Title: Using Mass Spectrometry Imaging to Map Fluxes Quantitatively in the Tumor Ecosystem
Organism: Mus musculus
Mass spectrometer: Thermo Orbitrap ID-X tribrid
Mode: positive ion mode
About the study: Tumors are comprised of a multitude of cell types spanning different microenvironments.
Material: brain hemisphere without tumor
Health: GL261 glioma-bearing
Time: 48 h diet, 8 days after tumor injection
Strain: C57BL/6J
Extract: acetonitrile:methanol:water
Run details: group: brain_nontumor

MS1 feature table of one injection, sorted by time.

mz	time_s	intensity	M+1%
102.128	35	4.4e4	-
123.964	35	7.6e3	-
163.133	35	6.4e3	-
89.059	35	4.2e3	-
194.117	35	4.0e3	-
239.139	37	5.5e4	-
114.066	37	3.9e4	-
91.028	37	3.8e4	-
194.085	37	3.0e4	-
79.041	37	3.0e4	-
122.095	37	2.7e4	-
190.107	37	1.5e4	-
203.086	37	1.4e4	-
268.104	37	1.3e4	-
202.180	37	1.3e4	-
550.628	37	1.0e4	47
304.300	37	1.0e4	-
93.045	37	8.1e3	-
90.021	37	7.3e3	-
102.127	37	7.0e3	-
145.134	37	6.7e3	-
199.180	37	5.4e3	-
80.037	37	5.0e3	-
226.180	37	4.3e3	-
80.024	37	3.9e3	-
890.637	39	4.6e4	-
332.331	39	1.2e4	-
93.060	40	5.8e4	-
772.582	40	5.6e4	-
627.535	40	5.1e4	-
80.045	40	7.6e3	-
444.332	40	3.6e3	-
665.582	44	7.2e4	-
692.523	44	5.7e4	-
821.587	44	5.5e4	-
630.544	44	3.7e4	-
185.117	46	7.7e4	-
825.651	46	7.0e4	-
536.165	46	6.5e4	-
804.553	46	5.2e4	-
